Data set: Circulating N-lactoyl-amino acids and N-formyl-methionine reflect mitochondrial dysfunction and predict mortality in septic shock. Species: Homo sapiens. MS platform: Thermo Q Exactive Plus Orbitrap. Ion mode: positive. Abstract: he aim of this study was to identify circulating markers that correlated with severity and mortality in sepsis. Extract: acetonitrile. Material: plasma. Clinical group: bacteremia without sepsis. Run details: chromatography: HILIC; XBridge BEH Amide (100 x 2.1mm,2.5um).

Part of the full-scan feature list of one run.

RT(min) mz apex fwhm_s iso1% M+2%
7.08 577.086 3.4e4 11 - -
7.08 571.069 3.4e4 9 - -
7.08 193.010 3.1e4 11 - -
7.08 92.037 3.0e4 26 - -
7.08 593.051 3.0e4 11 - -
7.08 290.106 2.7e4 12 - -
7.08 360.128 2.7e4 58 - -
7.08 204.123 2.6e4 8 - -
7.10 396.989 7.3e4 27 - -
7.10 194.103 6.1e4 86 - -
7.10 348.013 4.1e4 12 - -
7.10 188.176 3.6e4 29 - -
7.10 334.137 3.4e4 54 - -
7.10 429.022 3.1e4 54 - -
7.10 690.084 2.9e4 14 - -
7.10 230.006 2.9e4 23 - -
7.10 478.993 2.7e4 27 - -
7.12 128.954 6.9e5 10 - -
7.12 375.018 9.9e4 60 - -
7.12 273.049 5.1e4 18 - -
7.12 418.982 2.9e4 56 - -
7.12 280.121 2.6e4 21 - -
7.12 528.198 2.5e4 28 - -
7.12 279.057 2.4e4 63 - -
7.14 257.074 2.0e5 23 11 -
7.14 198.037 7.5e4 25 - -
7.14 698.030 5.7e4 21 - -
7.14 501.199 4.9e4 51 - -
7.14 397.001 4.4e4 57 - -
7.14 156.070 3.6e4 16 - -
7.14 517.173 2.9e4 48 - -
7.14 354.040 2.7e4 17 - -
7.14 435.029 2.6e4 5 - -
7.14 214.011 2.5e4 11 - -
7.14 472.984 2.4e4 50 - -
7.16 263.013 3.0e5 47 - -
7.16 233.150 2.7e5 5 - -
7.16 430.162 8.9e4 64 27 -
7.16 446.136 6.9e4 53 - -
7.16 495.193 4.7e4 5 - -
7.16 403.008 4.7e4 53 - -
7.16 243.038 4.2e4 12 - -
7.16 412.964 4.2e4 39 - -
7.16 305.045 3.4e4 60 - -
7.16 174.087 3.1e4 35 - -
7.16 82.053 2.9e4 54 - -
7.16 451.004 2.6e4 65 - -
7.16 733.047 2.6e4 27 - -
7.16 392.981 2.6e4 63 - -
7.16 572.236 2.5e4 48 - -
7.18 110.071 8.0e5 21 - -
7.18 102.055 2.6e5 41 - -
7.18 271.090 4.0e4 16 - -
7.18 263.038 3.9e4 56 - -
7.18 290.146 3.9e4 6 - -
7.18 330.098 3.5e4 64 - -
7.18 122.096 3.2e4 138 - -
7.18 336.009 3.2e4 19 - -
7.18 261.088 2.9e4 31 - -
7.18 457.161 2.9e4 60 - -
7.20 129.066 4.0e5 21 - -
7.20 278.987 3.2e5 23 6 13
7.20 204.134 1.3e5 9 - -
7.20 211.069 7.6e4 24 - -
7.20 227.064 7.0e4 26 - -
7.20 242.090 5.4e4 13 - -
7.20 196.010 4.2e4 27 - -
7.20 227.043 3.5e4 15 - -
7.20 265.009 3.3e4 23 - -
7.20 473.135 2.6e4 49 - -
7.22 302.135 4.6e4 18 - -
7.22 87.046 4.1e4 63 - -
7.27 350.111 3.4e4 57 - -
7.29 119.082 5.2e4 61 - -
7.31 110.071 7.6e5 38 6 -
7.31 184.073 2.2e5 18 - -
7.31 169.058 1.2e5 48 - -
7.31 185.032 7.7e4 40 - -
7.31 157.074 5.5e4 48 - -
7.31 226.116 5.0e4 17 - -
7.31 306.977 4.7e4 47 - -
7.31 199.069 4.3e4 31 - -
7.31 108.056 3.6e4 250 - -
7.33 284.995 1.0e5 60 - -
7.33 375.099 9.5e4 61 - -
7.33 281.049 8.0e4 54 - -
7.33 254.975 7.2e4 48 - -
7.33 297.022 5.6e4 52 - -
7.33 232.141 5.0e4 8 - -
7.33 194.033 4.1e4 38 - -
7.33 154.061 3.9e4 8 - -
7.33 304.062 3.1e4 54 - -
7.35 178.059 1.2e5 42 - -
7.35 142.939 3.4e4 58 - -
7.35 300.969 3.1e4 49 - -
7.37 304.162 1.8e5 8 11 -
7.37 346.071 3.8e4 51 - -
7.37 156.072 2.5e4 38 - -
7.40 144.928 6.0e5 23 - -
7.40 288.167 6.4e4 8 - -
7.40 167.104 2.8e4 29 - -
7.40 155.043 2.8e4 48 - -
7.44 132.077 3.5e4 12 - -
7.48 276.156 4.7e4 12 - -
7.48 154.061 4.0e4 14 - -
7.48 178.009 2.9e4 51 - -
7.50 203.139 3.3e4 12 - -
7.55 147.077 7.6e5 36 - -
7.55 144.928 6.5e5 17 - -
7.55 168.946 1.3e5 57 - -
7.55 234.918 9.2e4 57 - -
7.55 203.160 5.5e4 12 - -
7.55 164.921 5.3e4 58 - -
7.55 402.098 4.7e4 58 - -
7.55 188.116 4.1e4 5 - -
7.55 375.224 3.6e4 5 - -
7.55 71.060 2.8e4 17 - -
7.55 172.108 2.7e4 9 - -
7.57 203.143 4.9e4 12 - -
7.61 204.148 1.1e5 13 - -
7.61 158.129 3.8e4 12 - -
7.61 226.988 3.6e4 56 - -
7.63 399.145 6.0e4 24 - -
7.63 146.926 4.7e4 56 - -
7.63 250.949 3.4e4 53 - -
7.63 355.012 3.3e4 69 - -
7.63 132.077 2.9e4 10 - -
7.66 284.889 2.4e4 31 - -
7.70 361.020 8.0e4 54 - -
7.70 184.920 7.6e4 59 - -
7.70 250.892 6.4e4 53 - -
7.70 263.056 5.0e4 60 - -
7.70 318.060 4.5e4 115 - -
7.70 266.923 2.4e4 48 - -
7.72 359.124 1.5e5 65 - -
7.72 274.910 3.5e4 48 - -
7.74 78.956 7.8e4 118 - -
7.74 386.124 4.7e4 60 - -
7.74 226.905 3.3e4 51 - -
7.77 160.902 1.1e5 58 - -
7.79 229.051 2.5e4 42 - -
7.83 188.140 4.2e4 10 - -
7.85 144.928 6.1e5 22 - -
7.85 239.002 1.1e5 51 - -
7.85 289.072 5.2e4 60 - -
7.85 261.077 4.0e4 60 - -
7.85 376.994 3.4e4 54 - -
7.87 164.930 3.3e5 48 - -
7.87 339.038 1.4e5 56 - -
7.87 202.886 4.5e4 45 - -
7.87 279.686 2.6e4 22 - -
7.87 306.659 2.5e4 8 - -
7.94 186.996 2.6e4 54 - -
7.98 75.055 4.9e5 64 - -
7.98 144.113 5.4e4 10 - -
7.98 190.132 4.2e4 9 - -
8.00 142.948 4.1e5 38 - -
8.00 180.904 1.4e5 47 - -
8.00 174.124 5.7e4 9 - -
8.00 242.908 5.0e4 34 - -
8.00 196.878 2.6e4 81 - -
8.03 186.912 8.8e4 47 - -
8.03 457.022 4.6e4 46 - -
8.03 142.123 3.7e4 115 - -
8.03 479.003 2.6e4 71 - -
8.03 334.082 2.6e4 70 - -
8.03 258.882 2.6e4 36 - -
8.05 114.091 5.2e5 89 - -
8.05 88.076 5.2e5 62 - -
8.05 127.098 4.5e5 4 7 -
8.05 205.155 2.1e5 15 13 -
8.05 129.114 3.6e4 8 - -
8.05 94.930 2.7e4 97 - -
8.05 180.895 2.5e4 57 - -
8.07 197.101 6.6e5 14 8 -
8.07 175.109 2.3e5 15 - -
8.07 213.075 1.6e5 14 - -
8.07 175.132 1.1e5 11 - -
8.07 112.087 1.0e5 20 - -
8.07 175.040 9.8e4 8 - -
8.07 235.057 8.3e4 13 - -
8.07 253.096 7.4e4 11 - -
8.07 145.108 7.0e4 13 - -
8.07 89.107 6.1e4 34 - -
8.07 131.101 5.2e4 20 - -
8.07 542.103 4.2e4 18 - -
8.07 217.054 4.0e4 23 - -
8.07 295.078 3.8e4 10 - -
8.07 225.207 3.6e4 149 - -
8.07 87.079 3.5e4 19 - -
8.07 325.047 3.0e4 10 - -
8.07 301.086 2.8e4 6 - -
8.07 489.192 2.7e4 6 - -
8.07 178.127 2.6e4 20 - -
8.09 70.065 3.0e5 8 - -
8.09 219.083 2.8e5 11 - -
8.09 177.061 1.1e5 30 - -
8.09 520.121 5.5e4 13 - -
8.09 241.065 4.1e4 8 - -
8.09 275.038 3.1e4 26 - -
8.09 564.084 2.4e4 8 - -
8.09 193.035 2.4e4 19 - -
8.11 158.093 4.3e5 19 8 -
8.11 102.091 3.3e5 83 - -
8.11 246.181 2.4e5 6 13 -
8.11 349.231 7.0e4 10 - -
8.11 73.063 4.6e4 16 - -
8.11 179.090 3.5e4 16 - -
8.11 176.388 3.3e4 8 - -
8.13 127.098 5.3e5 9 - -
8.13 157.108 8.1e4 18 - -
8.13 98.071 8.0e4 325 - -
8.13 154.061 5.0e4 104 - -
8.13 146.093 3.2e4 16 - -
8.13 252.134 3.1e4 9 - -
8.13 173.103 2.7e4 28 - -
8.15 191.139 4.1e5 16 9 -
8.15 74.024 6.1e4 23 - -
8.15 85.076 5.7e4 37 - -
8.15 114.103 4.6e4 13 - -
8.15 71.069 2.5e4 16 - -
8.17 175.125 4.2e5 20 - -
8.17 131.090 3.5e5 6 - -
8.17 129.102 2.6e5 6 10 -
8.17 175.129 1.9e5 20 - -
8.17 175.107 1.1e5 15 - -
8.17 175.134 9.5e4 16 - -
8.17 205.092 6.9e4 11 - -
8.17 175.099 6.1e4 14 - -
8.17 297.041 5.9e4 21 - -
8.17 192.080 5.4e4 20 - -
8.17 175.136 5.4e4 15 - -
8.17 247.043 4.6e4 21 - -
8.17 477.150 3.8e4 15 - -
8.17 505.149 3.4e4 16 - -
8.17 439.203 3.4e4 20 - -
8.19 102.091 3.6e5 6 - -
8.19 98.096 1.3e5 14 - -
8.19 183.110 1.0e5 11 - -
8.19 359.164 1.0e5 11 14 -
8.19 116.107 7.5e4 38 - -
8.19 485.143 4.7e4 19 - -
8.19 143.118 3.1e4 25 - -
8.19 337.182 2.5e4 10 - -
8.21 162.126 5.6e4 13 - -
8.21 113.107 5.0e4 16 - -
8.21 112.076 4.6e4 27 - -
8.21 527.131 3.6e4 23 - -
8.23 116.075 4.0e4 44 - -
8.23 638.219 2.5e4 9 - -
8.25 80.049 3.4e5 6 - -
8.25 129.102 3.4e5 16 7 -
8.25 134.101 3.2e5 43 - -
8.25 185.069 1.7e5 18 - -
8.25 492.115 1.6e5 27 23 -
8.25 207.051 1.4e5 19 - -
8.25 514.097 1.3e5 29 28 -
8.25 289.054 1.2e5 20 - -
8.25 273.080 9.6e4 24 - -
8.25 311.035 9.3e4 21 - -
8.25 175.094 7.5e4 6 - -
8.25 161.122 5.8e4 14 - -
8.25 171.053 5.5e4 21 - -
8.25 101.107 5.0e4 29 - -
8.25 163.133 4.8e4 19 - -
8.25 175.141 4.5e4 8 - -
8.25 117.102 4.4e4 39 - -
8.25 558.060 4.3e4 20 - -
8.25 293.218 3.9e4 13 - -
8.25 345.148 3.6e4 13 - -
8.25 367.031 3.4e4 18 - -
8.25 389.013 3.2e4 21 - -
8.25 82.065 2.6e4 21 - -
8.25 375.138 2.5e4 10 - -
8.25 103.095 2.4e4 39 - -
8.28 88.076 5.2e5 15 - -
8.28 175.113 3.4e5 13 - -
8.28 114.066 2.5e5 115 - -
8.28 144.982 1.9e5 246 - -
8.28 99.092 1.8e5 23 - -
8.28 155.079 1.4e5 33 - -
8.28 144.102 1.1e5 18 - -
8.28 231.069 1.1e5 21 - -
8.28 536.078 7.1e4 25 32 -
8.28 179.128 6.8e4 8 - -
8.28 357.249 6.0e4 10 - -
8.28 463.161 5.3e4 19 - -
8.28 260.197 4.9e4 10 - -
8.28 499.132 3.1e4 15 - -
8.28 507.126 2.7e4 15 - -
8.28 530.070 2.7e4 18 - -
8.30 128.071 1.9e5 47 - -
8.30 147.108 9.5e4 20 - -
8.30 85.065 4.9e4 18 - -
8.30 87.092 3.7e4 28 - -
8.34 147.120 7.1e4 29 - -
8.34 87.046 4.2e4 25 - -
8.34 130.091 3.6e4 25 - -
8.34 116.067 3.2e4 10 - -
8.34 178.009 2.4e4 27 - -
8.36 134.094 4.4e4 39 - -
8.38 500.081 2.6e4 62 - -
8.38 130.082 2.4e4 9 - -
8.40 375.008 2.8e4 37 - -
8.40 118.075 2.5e4 46 - -
8.42 147.121 3.1e4 13 - -
8.47 133.103 3.8e4 29 - -
8.51 175.144 6.8e5 4 - -
8.51 175.113 1.2e5 12 - -
8.51 133.092 3.8e4 28 - -
8.51 116.066 3.4e4 22 - -
8.51 133.093 3.3e4 17 - -
8.53 163.108 4.1e4 34 - -
8.55 128.954 8.2e5 23 - -
8.59 87.046 3.8e4 14 - -
8.59 164.921 2.7e4 42 - -
8.64 114.092 5.2e5 108 - -
8.72 128.954 7.0e5 11 - -
8.72 87.046 4.3e4 82 - -
8.81 124.039 4.3e4 8 - -
8.81 176.103 2.4e4 96 - -
8.83 104.071 3.6e5 501 - -
8.83 298.188 6.6e4 14 - -
8.83 682.065 3.9e4 69 - -
8.91 145.097 2.7e4 102 - -
8.93 124.039 4.4e4 20 - -
8.93 709.040 2.6e4 48 - -
8.95 389.973 6.0e5 80 - -
8.95 128.954 5.5e5 13 - -
8.95 130.050 4.1e5 111 - -
8.95 333.051 5.0e4 70 - -
8.95 315.105 4.6e4 60 - -
8.95 384.968 2.7e4 76 - -
8.95 525.906 2.7e4 93 - -
8.95 507.943 2.5e4 96 - -
8.98 159.149 5.5e4 32 - -
8.98 660.082 3.7e4 79 - -
9.04 369.997 2.5e4 75 - -
9.06 728.967 2.6e4 43 - -
9.08 216.048 2.6e4 92 - -
9.08 676.047 2.5e4 74 - -
9.10 315.065 1.3e5 55 - -
9.10 363.036 1.1e5 66 - -
9.10 750.949 3.4e4 49 - -
9.10 318.088 3.2e4 69 - -
9.10 227.064 3.0e4 91 - -
9.10 466.971 2.6e4 64 - -
9.12 178.090 3.9e4 80 - -
9.12 810.970 3.2e4 47 - -
9.12 710.997 2.6e4 53 - -
9.12 131.053 2.4e4 115 - -
9.14 638.100 3.2e4 66 - -
9.16 344.014 3.2e5 66 10 -
9.16 302.020 1.8e5 73 - -
9.16 315.061 1.5e5 66 - -
9.16 365.996 9.1e4 70 - -
9.16 381.986 4.3e4 64 - -
9.16 735.979 4.0e4 48 - -
9.16 78.768 2.9e4 80 - -
9.19 712.993 1.6e5 44 35 -
9.19 324.002 1.1e5 73 - -
9.19 708.038 8.6e4 46 - -
9.19 691.011 6.9e4 47 - -
9.19 198.037 3.6e4 110 - -
9.19 772.931 2.8e4 65 - -
9.19 171.077 2.6e4 134 - -
9.21 89.035 1.4e5 482 - -
9.21 788.989 3.2e4 42 - -
9.21 551.484 2.6e4 47 - -
9.23 119.126 2.6e4 327 - -
9.25 236.096 1.1e5 57 - -
9.25 390.976 6.7e4 78 - -
9.25 423.986 5.9e4 69 - -
9.25 692.014 2.4e4 37 - -
9.27 331.054 6.4e5 70 11 -
9.27 128.954 5.4e5 13 - -
9.27 214.032 2.0e5 97 10 -
9.27 383.965 2.0e5 76 - -
9.27 405.947 1.8e5 83 - -
9.27 443.986 1.5e5 75 13 -
9.27 734.975 1.1e5 57 - -
9.27 445.969 7.2e4 79 - -
9.27 756.957 6.1e4 56 39 -
9.27 393.057 5.4e4 69 - -
9.27 124.039 4.3e4 5 - -
9.27 503.924 3.7e4 91 - -
9.27 230.006 3.4e4 73 - -
9.27 346.032 3.1e4 49 - -
9.27 293.115 2.4e4 33 - -
9.29 465.968 1.9e5 76 - -
9.29 387.978 4.3e4 74 - -
9.29 142.061 4.0e4 486 - -
9.29 543.946 3.5e4 66 - -
9.31 487.950 1.5e5 79 17 -
9.33 471.977 7.6e4 89 - -
9.33 250.111 2.4e4 85 - -
9.35 467.951 6.0e4 87 - -
9.35 406.950 2.7e4 58 - -
9.42 99.067 7.7e4 363 - -
9.42 124.039 4.1e4 11 - -
